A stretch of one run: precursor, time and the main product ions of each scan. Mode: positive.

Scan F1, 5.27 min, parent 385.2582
ions <- data.frame(mz = c(203.099, 186.092, 185.092, 175.106),
  I = c(30, 6, 100, 5))

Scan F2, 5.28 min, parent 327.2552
ions <- data.frame(mz = c(325.158, 314.190, 310.257, 309.380, 309.253, 308.081, 300.162, 270.236, 227.222, 226.216, 145.099, 141.056, 127.085, 117.102, 98.984),
  I = c(8, 3, 29, 3, 100, 4, 4, 6, 3, 9, 6, 4, 21, 4, 4))

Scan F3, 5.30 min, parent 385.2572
ions <- data.frame(mz = c(383.268, 367.232, 359.140, 319.219, 313.177, 305.371, 305.269, 299.205, 299.162, 228.118, 227.195, 204.806, 203.103, 185.092, 180.975, 179.979, 177.108),
  I = c(6, 5, 7, 6, 10, 11, 6, 7, 7, 7, 9, 4, 9, 100, 7, 5, 7))

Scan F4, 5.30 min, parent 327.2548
ions <- data.frame(mz = c(325.326, 325.181, 311.162, 310.277, 309.256, 308.198, 300.173, 299.171, 281.154, 271.166, 249.256, 248.260, 241.123, 226.219, 189.123, 169.194, 133.096, 98.985),
  I = c(40, 44, 37, 46, 100, 36, 40, 83, 63, 53, 48, 94, 35, 78, 45, 79, 42, 47))

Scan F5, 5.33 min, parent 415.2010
ions <- data.frame(mz = c(413.311, 394.138, 377.290, 335.285, 281.301, 281.155, 237.123, 234.132, 211.932, 191.927, 186.115, 177.092, 169.096, 151.097, 135.080, 119.086, 111.109, 100.115),
  I = c(59, 24, 25, 26, 27, 23, 25, 31, 57, 42, 23, 31, 30, 27, 34, 100, 33, 27))

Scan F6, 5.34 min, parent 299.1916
ions <- data.frame(mz = c(283.204, 281.187, 254.198, 253.196, 239.146, 211.149, 197.131, 191.113, 185.125, 184.121, 182.110, 173.132, 169.097, 159.115, 156.087, 155.084, 147.118, 117.068),
  I = c(6, 13, 38, 100, 8, 31, 13, 5, 6, 8, 8, 8, 6, 7, 6, 6, 6, 9))

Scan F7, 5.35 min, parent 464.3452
ions <- data.frame(mz = c(447.364, 446.343, 446.124, 424.119, 404.319, 402.323, 383.270, 359.312, 358.295, 342.151, 315.267, 314.269, 282.203, 270.240, 241.102, 197.134, 185.095, 97.103),
  I = c(12, 34, 10, 14, 9, 31, 21, 9, 89, 10, 15, 100, 9, 42, 10, 8, 9, 11))

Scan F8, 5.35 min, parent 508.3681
ions <- data.frame(mz = c(492.381, 491.374, 490.373, 447.354, 446.349, 427.309, 404.323, 403.324, 402.322, 359.298, 358.295, 326.222, 315.271, 314.271, 272.264, 271.249, 270.240, 226.218),
  I = c(5, 11, 37, 13, 21, 5, 7, 17, 90, 32, 98, 14, 11, 100, 5, 6, 36, 9))

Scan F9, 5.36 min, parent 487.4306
ions <- data.frame(mz = c(485.361, 445.281, 429.086, 427.301, 408.347, 393.289, 391.302, 382.258, 244.234, 235.166, 212.156, 189.163, 179.112, 169.102, 156.078, 151.146, 149.098, 115.075),
  I = c(98, 82, 92, 64, 64, 65, 62, 61, 79, 69, 74, 63, 84, 92, 95, 89, 100, 80))

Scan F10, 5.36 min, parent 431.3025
ions <- data.frame(mz = c(416.313, 414.302, 413.306, 395.300, 373.303, 367.260, 367.141, 364.155, 349.132, 342.133, 341.128, 221.151, 185.151, 179.146, 161.133, 157.100, 149.142, 85.066),
  I = c(17, 25, 100, 26, 14, 13, 14, 14, 13, 17, 16, 38, 13, 19, 14, 21, 15, 13))

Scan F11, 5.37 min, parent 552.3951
ions <- data.frame(mz = c(550.633, 550.394, 534.403, 491.379, 490.370, 447.355, 446.351, 404.321, 403.325, 402.323, 370.241, 359.299, 358.297, 315.270, 314.272, 270.245, 175.098, 133.087),
  I = c(5, 5, 8, 7, 10, 13, 37, 9, 22, 100, 12, 18, 51, 9, 23, 15, 5, 7))

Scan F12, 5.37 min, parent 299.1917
ions <- data.frame(mz = c(290.277, 279.231, 274.145, 253.194, 245.208, 245.152, 243.141, 212.170, 211.147, 202.159, 199.145, 197.190, 173.138, 159.116, 141.122, 131.103, 131.088, 129.054),
  I = c(29, 33, 31, 80, 34, 27, 33, 29, 67, 29, 34, 48, 31, 100, 39, 34, 33, 31))

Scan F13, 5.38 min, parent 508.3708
ions <- data.frame(mz = c(464.359, 447.353, 446.343, 403.324, 402.317, 381.123, 372.732, 359.296, 358.293, 314.270, 299.208, 270.242, 226.220, 212.155, 206.136, 183.145, 165.079, 139.064),
  I = c(23, 26, 31, 45, 59, 19, 19, 31, 100, 40, 22, 19, 58, 20, 22, 20, 22, 24))

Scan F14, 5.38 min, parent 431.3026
ions <- data.frame(mz = c(413.310, 396.315, 367.264, 367.143, 351.127, 341.134, 323.115, 305.109, 273.186, 269.185, 243.215, 175.147, 173.129, 163.144, 161.133, 154.933, 133.102, 89.058),
  I = c(100, 29, 44, 37, 24, 23, 26, 24, 21, 25, 23, 23, 35, 22, 24, 22, 31, 20))

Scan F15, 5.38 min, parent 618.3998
ions <- data.frame(mz = c(616.294, 540.002, 535.311, 512.347, 476.011, 455.998, 424.300, 402.321, 385.033, 355.191, 311.117, 305.170, 291.157, 289.936, 261.129, 244.157, 221.165, 133.081),
  I = c(60, 89, 62, 60, 100, 69, 64, 57, 58, 83, 62, 69, 66, 66, 83, 95, 60, 71))

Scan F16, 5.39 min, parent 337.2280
ions <- data.frame(mz = c(335.220, 320.230, 319.227, 302.220, 301.215, 291.233, 274.222, 273.222, 255.212, 245.224, 193.123, 165.127, 163.144, 147.115, 135.119, 123.113, 109.100, 95.083),
  I = c(12, 28, 100, 15, 42, 39, 9, 25, 20, 17, 17, 6, 7, 6, 5, 5, 16, 7))

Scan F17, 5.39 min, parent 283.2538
ions <- data.frame(mz = c(265.257, 264.227, 241.253, 236.129, 225.218, 209.190, 195.195, 183.174, 167.182, 153.124, 149.132, 137.124, 123.113, 121.104, 111.115, 109.098, 98.984, 97.064),
  I = c(53, 44, 51, 41, 44, 70, 41, 61, 42, 44, 44, 40, 42, 48, 100, 95, 42, 41))

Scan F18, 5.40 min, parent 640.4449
ions <- data.frame(mz = c(638.382, 624.446, 534.403, 491.374, 490.372, 447.351, 446.350, 403.324, 402.320, 361.246, 359.299, 359.217, 358.289, 357.812, 315.272, 314.273, 277.218, 216.133),
  I = c(15, 19, 17, 30, 62, 18, 66, 24, 100, 13, 13, 19, 70, 15, 18, 20, 20, 15))

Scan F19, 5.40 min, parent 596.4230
ions <- data.frame(mz = c(594.339, 511.247, 446.350, 426.240, 402.324, 397.099, 358.288, 347.149, 311.134, 298.205, 291.220, 237.161, 195.163, 193.048, 159.107, 147.100, 127.075, 117.091),
  I = c(19, 20, 78, 33, 21, 21, 43, 25, 100, 23, 32, 27, 33, 32, 24, 21, 24, 30))

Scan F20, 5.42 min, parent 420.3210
ions <- data.frame(mz = c(418.293, 376.314, 361.124, 347.193, 339.245, 337.116, 317.235, 299.210, 249.129, 238.156, 227.218, 226.217, 183.169, 138.063, 102.068),
  I = c(3, 5, 3, 4, 5, 5, 4, 3, 4, 3, 27, 100, 4, 3, 5))

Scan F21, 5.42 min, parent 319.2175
ions <- data.frame(mz = c(317.211, 301.212, 291.225, 277.174, 276.169, 273.222, 271.204, 261.150, 255.207, 241.153, 231.203, 222.189, 199.150, 185.135, 147.118, 117.074, 109.101, 95.085),
  I = c(38, 79, 33, 27, 100, 96, 47, 29, 43, 32, 29, 28, 43, 27, 31, 31, 67, 27))

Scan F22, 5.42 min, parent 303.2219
ions <- data.frame(mz = c(301.215, 286.225, 285.225, 258.228, 257.225, 256.212, 201.163, 195.138, 193.121, 179.107, 161.132, 150.136, 149.130, 135.113, 124.122, 123.116, 109.102, 95.096),
  I = c(86, 29, 39, 28, 100, 27, 66, 54, 70, 38, 22, 21, 85, 39, 22, 52, 28, 23))

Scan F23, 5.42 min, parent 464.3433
ions <- data.frame(mz = c(421.326, 295.678, 289.179, 282.192, 227.219, 226.217, 177.115, 146.092),
  I = c(4, 3, 4, 3, 10, 100, 3, 4))

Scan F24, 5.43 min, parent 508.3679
ions <- data.frame(mz = c(496.825, 464.358, 387.292, 358.291, 297.187, 277.180, 227.219, 226.215, 204.127, 172.109, 135.121, 133.088, 107.067, 103.074, 101.063),
  I = c(3, 14, 3, 3, 3, 3, 17, 100, 3, 4, 4, 8, 4, 4, 3))

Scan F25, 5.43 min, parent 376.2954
ions <- data.frame(mz = c(358.863, 341.231, 334.183, 333.176, 311.159, 297.241, 287.199, 269.185, 253.213, 247.215, 245.228, 226.215, 207.056, 195.125, 193.074, 176.153, 149.098, 101.060),
  I = c(25, 23, 25, 30, 33, 31, 26, 23, 94, 35, 35, 100, 29, 31, 43, 23, 30, 32))

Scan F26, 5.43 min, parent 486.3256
ions <- data.frame(mz = c(484.364, 484.324, 483.849, 442.318, 439.310, 411.268, 362.329, 323.126, 255.212, 221.152, 191.155, 185.148, 184.117, 163.111, 145.099, 133.083, 109.102, 108.091),
  I = c(47, 94, 54, 49, 46, 48, 62, 62, 62, 56, 66, 51, 66, 49, 51, 48, 100, 50))

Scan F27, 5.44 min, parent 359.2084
ions <- data.frame(mz = c(357.384, 357.211, 342.212, 341.207, 340.192, 313.213, 301.218, 297.224, 283.177, 275.152, 255.215, 245.161, 221.156, 197.106, 173.125, 141.087, 105.067, 99.068),
  I = c(5, 19, 17, 100, 4, 4, 5, 6, 7, 7, 12, 6, 7, 7, 14, 8, 8, 5))

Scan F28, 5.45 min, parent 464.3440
ions <- data.frame(mz = c(462.355, 441.773, 439.270, 439.222, 425.160, 383.271, 299.170, 279.202, 243.169, 227.202, 226.217, 218.853, 211.146, 192.992, 135.113, 133.082, 131.977, 111.066),
  I = c(37, 28, 27, 24, 27, 84, 27, 26, 24, 27, 100, 34, 26, 25, 33, 32, 26, 32))

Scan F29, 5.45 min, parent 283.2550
ions <- data.frame(mz = c(281.187, 266.101, 248.246, 239.175, 237.156, 229.082, 208.118, 200.119, 199.107, 197.135, 171.096, 167.142, 135.113, 111.120, 109.100, 98.983, 92.057, 91.051),
  I = c(46, 49, 66, 51, 48, 44, 52, 58, 53, 80, 77, 42, 51, 42, 51, 100, 64, 67))

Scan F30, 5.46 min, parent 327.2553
ions <- data.frame(mz = c(299.268, 227.219, 226.216),
  I = c(7, 11, 100))

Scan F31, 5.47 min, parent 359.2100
ions <- data.frame(mz = c(357.272, 357.207, 341.208, 340.271, 317.176, 302.211, 287.147, 271.198, 149.109, 136.918, 133.100, 107.088),
  I = c(8, 100, 48, 13, 14, 22, 17, 20, 26, 23, 27, 16))

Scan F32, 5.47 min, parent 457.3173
ions <- data.frame(mz = c(439.326, 412.330, 411.327, 394.314, 393.317, 263.200, 247.174, 237.163, 223.165, 201.164, 191.181, 189.165, 187.150, 177.164, 167.103, 163.148, 133.084, 119.085),
  I = c(30, 32, 100, 15, 86, 17, 32, 11, 17, 13, 11, 15, 42, 16, 14, 28, 11, 12))

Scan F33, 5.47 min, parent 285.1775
ions <- data.frame(mz = c(283.266, 283.195, 268.184, 267.176, 266.201, 259.205, 231.031, 227.194, 226.130, 225.133, 197.135, 187.148, 185.102, 181.104, 179.181, 111.080, 109.100, 85.062),
  I = c(44, 15, 13, 100, 18, 11, 18, 22, 25, 32, 23, 16, 22, 21, 20, 19, 20, 16))

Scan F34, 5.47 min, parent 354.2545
ions <- data.frame(mz = c(352.252, 335.222, 321.179, 319.225, 317.211, 313.181, 301.219, 289.218, 264.140, 243.134, 189.164, 173.130, 171.108, 127.094, 107.071, 93.067, 85.109, 85.098),
  I = c(60, 30, 27, 100, 46, 23, 37, 56, 25, 32, 24, 53, 25, 27, 30, 38, 27, 25))

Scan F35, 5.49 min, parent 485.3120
ions <- data.frame(mz = c(483.340, 458.341, 457.335, 441.343, 440.334, 439.329, 421.303, 412.326, 411.331, 394.316, 393.316, 219.175, 203.180, 189.164, 187.148, 181.125, 133.104, 133.090),
  I = c(14, 27, 77, 29, 17, 44, 14, 56, 100, 22, 50, 16, 17, 26, 31, 15, 22, 22))

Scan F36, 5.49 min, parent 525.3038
ions <- data.frame(mz = c(523.295, 483.183, 466.288, 458.348, 457.330, 445.325, 411.327, 407.217, 351.310, 325.147, 245.185, 240.229, 228.122, 205.136, 178.130, 177.116, 171.101, 159.064),
  I = c(86, 52, 39, 43, 49, 49, 42, 40, 59, 41, 63, 42, 100, 39, 49, 52, 40, 49))

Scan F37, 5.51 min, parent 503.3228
ions <- data.frame(mz = c(458.331, 457.331, 451.207, 440.341, 424.333, 422.351, 411.330, 406.354, 339.244, 316.137, 297.247, 247.172, 237.176, 213.174, 193.106, 187.149, 186.107, 174.085),
  I = c(67, 100, 34, 23, 32, 44, 40, 22, 20, 20, 23, 22, 48, 31, 21, 30, 34, 22))

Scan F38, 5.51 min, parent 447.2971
ions <- data.frame(mz = c(430.299, 429.302, 427.274, 411.288, 406.134, 393.287, 375.272, 374.248, 350.300, 349.297, 320.318, 293.141, 233.153, 209.153, 195.135, 191.140, 161.118, 107.081),
  I = c(29, 100, 41, 36, 38, 36, 29, 40, 30, 38, 29, 35, 32, 44, 31, 37, 31, 43))

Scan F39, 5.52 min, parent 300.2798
ions <- data.frame(mz = c(298.182, 282.215, 282.189, 281.176, 263.241, 256.209, 255.213, 253.191, 241.094, 240.181, 227.178, 205.120, 203.109, 197.059, 182.092, 169.095, 151.110, 109.099),
  I = c(34, 42, 30, 41, 40, 29, 42, 100, 38, 35, 32, 57, 41, 52, 37, 33, 37, 33))

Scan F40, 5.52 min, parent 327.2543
ions <- data.frame(mz = c(325.283, 325.132, 311.182, 307.230, 293.212, 255.232, 247.146, 237.222, 233.206, 226.219, 217.188, 215.166, 198.121, 175.114, 169.197, 145.105, 145.044, 142.939),
  I = c(18, 55, 18, 22, 28, 25, 18, 20, 15, 100, 14, 16, 15, 20, 15, 26, 15, 17))

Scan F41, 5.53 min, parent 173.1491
ions <- data.frame(mz = c(173.153, 155.130, 154.129, 153.127, 135.113, 132.006, 117.092, 112.074, 111.081, 103.075, 101.063, 97.063, 95.095, 89.058, 85.101, 84.056),
  I = c(100, 4, 3, 2, 2, 3, 11, 1, 2, 20, 2, 5, 4, 11, 8, 2))

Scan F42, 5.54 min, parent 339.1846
ions <- data.frame(mz = c(337.252, 337.168, 337.097, 323.185, 321.178, 319.215, 317.189, 305.248, 301.166, 275.261, 255.207, 247.116, 215.146, 202.162, 173.112, 159.010, 147.097, 112.040),
  I = c(8, 21, 8, 8, 100, 8, 9, 13, 9, 16, 11, 12, 8, 11, 8, 12, 9, 11))

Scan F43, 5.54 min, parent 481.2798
ions <- data.frame(mz = c(479.328, 441.108, 435.789, 403.221, 399.311, 361.173, 338.270, 337.128, 306.271, 271.201, 197.194, 175.118, 171.102, 155.140, 147.095, 133.092, 91.053, 85.061),
  I = c(62, 75, 66, 100, 77, 79, 64, 72, 69, 82, 71, 89, 59, 61, 70, 59, 78, 70))

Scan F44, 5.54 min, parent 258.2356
ions <- data.frame(mz = c(242.176, 241.237, 241.205, 240.236, 239.202, 237.127, 217.113, 202.181, 201.186, 161.087, 155.089, 135.113, 99.111, 76.074),
  I = c(44, 91, 93, 88, 69, 60, 69, 100, 91, 84, 70, 82, 62, 76))

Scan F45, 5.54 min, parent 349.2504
ions <- data.frame(mz = c(333.252, 332.251, 331.245, 308.250, 296.160, 267.223, 258.217, 257.212, 253.211, 236.132, 195.139, 184.178, 183.173, 150.080, 132.075, 131.070, 109.101, 97.098),
  I = c(6, 11, 100, 8, 6, 7, 18, 73, 8, 6, 5, 15, 34, 6, 10, 10, 5, 5))

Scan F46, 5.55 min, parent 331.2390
ions <- data.frame(mz = c(323.153, 313.238, 313.207, 289.218, 285.201, 277.216, 266.075, 241.156, 223.063, 204.132, 202.125, 183.186, 159.062, 151.110, 139.112, 133.100, 131.068, 95.080),
  I = c(78, 57, 56, 72, 59, 54, 56, 59, 84, 53, 67, 58, 69, 61, 59, 53, 100, 82))

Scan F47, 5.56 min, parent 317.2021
ions <- data.frame(mz = c(315.190, 299.200, 282.183, 273.221, 271.206, 254.196, 253.193, 243.212, 241.162, 215.138, 197.130, 187.148, 173.130, 163.105, 160.118, 159.117, 155.087, 149.093),
  I = c(17, 100, 14, 22, 63, 36, 84, 20, 15, 24, 21, 22, 18, 15, 17, 15, 20, 31))

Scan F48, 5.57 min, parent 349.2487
ions <- data.frame(mz = c(341.186, 331.246, 331.202, 304.200, 295.228, 277.167, 273.182, 268.235, 267.234, 258.211, 257.214, 243.165, 175.096, 159.078, 153.090, 141.083, 131.070, 93.070),
  I = c(33, 100, 23, 25, 24, 24, 28, 85, 90, 29, 81, 24, 29, 33, 30, 28, 61, 36))

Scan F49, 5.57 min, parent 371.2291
ions <- data.frame(mz = c(369.265, 369.220, 369.164, 354.229, 329.211, 292.300, 276.263, 275.253, 271.227, 268.256, 259.200, 229.202, 226.209, 193.126, 183.981, 179.142, 113.126, 108.998),
  I = c(17, 16, 60, 16, 16, 19, 18, 100, 24, 22, 22, 25, 22, 43, 16, 15, 17, 18))

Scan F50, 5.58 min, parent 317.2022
ions <- data.frame(mz = c(301.220, 299.231, 299.201, 295.689, 273.220, 272.209, 271.208, 255.223, 253.197, 243.217, 215.182, 215.141, 205.161, 201.170, 151.112, 136.120, 131.087, 95.084),
  I = c(16, 15, 15, 15, 25, 17, 100, 14, 18, 26, 19, 15, 22, 40, 23, 16, 28, 19))

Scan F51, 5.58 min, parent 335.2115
ions <- data.frame(mz = c(318.215, 317.212, 299.202, 289.217, 272.214, 271.209, 259.168, 254.195, 253.193, 247.167, 233.125, 213.164, 203.138, 201.164, 159.116, 146.106, 123.120, 89.060),
  I = c(18, 42, 31, 37, 22, 83, 100, 15, 17, 32, 13, 36, 14, 45, 27, 13, 22, 23))

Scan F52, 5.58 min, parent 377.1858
ions <- data.frame(mz = c(321.147, 319.228, 317.214, 300.240, 299.201, 298.244, 297.368, 297.241, 271.154, 256.229, 170.133, 129.058, 101.063, 89.059),
  I = c(3, 5, 4, 4, 3, 18, 5, 100, 4, 4, 5, 4, 6, 4))

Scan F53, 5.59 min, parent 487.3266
ions <- data.frame(mz = c(487.331, 469.371, 469.298, 451.320, 407.343, 406.353, 405.318, 405.255, 364.345, 299.249, 215.144, 199.145, 195.114, 176.112, 169.025, 152.125, 133.085, 107.072),
  I = c(68, 25, 25, 30, 31, 45, 100, 24, 36, 24, 31, 26, 33, 32, 27, 26, 33, 24))

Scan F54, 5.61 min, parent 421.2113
ions <- data.frame(mz = c(402.184, 342.270, 341.267, 339.243, 305.155, 299.167, 221.142, 217.102),
  I = c(4, 23, 100, 4, 3, 4, 4, 3))

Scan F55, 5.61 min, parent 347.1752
ions <- data.frame(mz = c(345.274, 345.233, 327.263, 276.119, 268.230, 267.229, 257.205, 229.235, 227.228, 226.217, 224.115, 199.165, 189.121, 188.128, 171.107, 161.128, 147.089, 127.138),
  I = c(25, 9, 11, 17, 30, 100, 11, 11, 15, 22, 14, 10, 15, 11, 15, 13, 17, 15))

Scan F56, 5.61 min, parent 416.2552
ions <- data.frame(mz = c(414.243, 408.781, 339.254, 336.303, 333.127, 320.288, 319.286, 317.265, 285.091, 275.252, 250.029, 169.194, 151.125, 151.095, 127.154, 125.001, 107.072, 99.114),
  I = c(11, 7, 7, 14, 7, 18, 100, 9, 8, 7, 6, 11, 6, 9, 9, 7, 7, 8))

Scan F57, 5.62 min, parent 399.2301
ions <- data.frame(mz = c(320.286, 319.285, 151.097, 133.086, 99.114),
  I = c(13, 100, 40, 3, 4))

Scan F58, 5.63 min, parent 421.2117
ions <- data.frame(mz = c(397.134, 342.273, 341.264, 320.295),
  I = c(4, 15, 100, 13))

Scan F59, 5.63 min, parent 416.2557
ions <- data.frame(mz = c(414.229, 412.218, 401.229, 355.220, 336.309, 320.288, 319.284, 284.208, 276.270, 256.229, 169.191, 163.114, 151.096, 151.071, 133.087, 99.115),
  I = c(3, 3, 3, 6, 18, 29, 100, 4, 4, 3, 6, 3, 16, 4, 4, 4))

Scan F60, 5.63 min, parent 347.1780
ions <- data.frame(mz = c(345.270, 345.133, 331.321, 327.253, 317.209, 308.253, 268.229, 267.229, 261.101, 257.213, 241.159, 237.231, 226.215, 224.143, 218.125, 192.193, 138.135, 93.069),
  I = c(11, 4, 4, 9, 6, 8, 18, 100, 5, 4, 4, 9, 16, 8, 5, 5, 4, 5))

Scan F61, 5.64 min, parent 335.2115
ions <- data.frame(mz = c(333.221, 319.286, 318.241, 317.221, 316.193, 301.217, 300.182, 290.225, 289.209, 283.203, 271.207, 255.212, 197.129, 167.109, 151.089, 147.118, 121.100, 107.073),
  I = c(31, 47, 21, 25, 24, 49, 24, 32, 100, 24, 60, 17, 20, 18, 22, 29, 23, 32))

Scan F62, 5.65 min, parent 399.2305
ions <- data.frame(mz = c(320.286, 319.283, 231.049, 152.098, 151.097, 133.084, 89.060),
  I = c(20, 100, 4, 3, 45, 6, 6))

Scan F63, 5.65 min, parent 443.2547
ions <- data.frame(mz = c(443.254, 404.184, 399.171, 382.166, 381.160, 365.313, 364.333, 364.251, 363.310, 363.155, 361.290, 283.189, 195.122, 133.086, 113.134, 99.117),
  I = c(3, 5, 5, 3, 27, 5, 20, 4, 100, 10, 4, 5, 38, 9, 3, 3))

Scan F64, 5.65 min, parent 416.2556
ions <- data.frame(mz = c(399.235, 392.155, 337.315, 336.315, 321.290, 320.285, 319.284, 267.222, 231.062, 169.212, 151.098, 133.086, 113.962, 113.134, 89.061, 85.101),
  I = c(5, 4, 8, 17, 4, 28, 100, 4, 4, 3, 28, 7, 3, 3, 10, 5))

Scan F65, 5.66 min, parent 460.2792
ions <- data.frame(mz = c(458.339, 420.147, 398.151, 397.129, 381.332, 380.336, 364.310, 363.307, 361.303, 358.223, 320.286, 319.282, 317.181, 299.164, 195.125, 151.100, 133.085, 89.061),
  I = c(5, 5, 6, 7, 9, 26, 17, 100, 5, 6, 17, 54, 15, 8, 11, 11, 9, 7))

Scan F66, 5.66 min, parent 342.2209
ions <- data.frame(mz = c(325.157, 307.223, 283.260, 262.323, 262.283, 262.234, 246.242, 245.245, 241.176, 233.161, 232.155, 226.217, 170.107, 166.056, 156.075, 113.143, 113.130, 97.102),
  I = c(21, 32, 20, 29, 48, 24, 42, 100, 24, 31, 33, 21, 19, 26, 28, 35, 59, 31))

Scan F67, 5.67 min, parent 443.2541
ions <- data.frame(mz = c(381.164, 365.317, 364.314, 363.311, 301.205, 196.125, 195.123, 177.112, 133.085),
  I = c(8, 3, 16, 100, 3, 4, 25, 4, 7))

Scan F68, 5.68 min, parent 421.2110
ions <- data.frame(mz = c(342.270, 341.265),
  I = c(22, 100))

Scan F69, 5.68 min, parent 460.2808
ions <- data.frame(mz = c(381.342, 380.340, 364.312, 363.311, 361.298, 320.284, 319.284, 317.184, 299.167, 195.123, 151.103, 133.088),
  I = c(12, 18, 21, 100, 3, 7, 18, 3, 5, 14, 4, 7))

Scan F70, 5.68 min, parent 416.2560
ions <- data.frame(mz = c(399.240, 337.304, 336.309, 321.273, 320.285, 319.283, 311.231, 293.194, 275.265, 254.161, 234.189, 207.142, 169.197, 151.096, 135.113, 133.085, 119.112, 113.135),
  I = c(10, 12, 34, 6, 27, 100, 7, 6, 6, 7, 7, 5, 7, 15, 6, 12, 6, 6))

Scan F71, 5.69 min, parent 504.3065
ions <- data.frame(mz = c(428.316, 427.300, 426.363, 425.372, 424.361, 423.339, 422.331, 408.340, 407.337, 405.323, 364.339, 363.310, 239.147, 195.121, 186.112, 177.111, 151.102, 133.086),
  I = c(8, 23, 6, 27, 100, 6, 6, 22, 91, 8, 7, 35, 21, 7, 9, 6, 6, 23))

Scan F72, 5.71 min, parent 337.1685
ions <- data.frame(mz = c(335.220, 321.241, 317.222, 311.119, 301.214, 290.239, 289.214, 271.204, 261.233, 259.204, 241.956, 225.106, 203.110, 193.051, 161.127, 153.092, 147.118, 131.004),
  I = c(57, 28, 46, 36, 27, 41, 100, 78, 29, 32, 34, 30, 27, 32, 27, 34, 38, 33))

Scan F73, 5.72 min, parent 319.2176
ions <- data.frame(mz = c(317.211, 274.226, 273.219, 272.207, 271.208, 255.208, 253.202, 246.226, 229.194, 205.158, 203.141, 191.140, 175.146, 161.129, 159.115, 151.097, 147.118, 107.085),
  I = c(100, 8, 45, 8, 14, 26, 8, 9, 14, 9, 31, 25, 12, 8, 9, 11, 18, 12))

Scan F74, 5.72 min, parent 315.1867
ions <- data.frame(mz = c(313.177, 297.202, 296.235, 295.226, 294.189, 271.201, 269.189, 228.154, 223.057, 209.131, 199.115, 197.102, 188.113, 187.110, 177.091, 175.062, 171.113, 171.079),
  I = c(10, 14, 9, 10, 14, 37, 13, 10, 11, 21, 32, 11, 15, 100, 10, 13, 11, 46))

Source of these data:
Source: Homo sapiens
Instrument: maXis
Preparation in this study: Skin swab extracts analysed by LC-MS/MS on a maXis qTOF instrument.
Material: skin swab extract
Data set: skin swabs
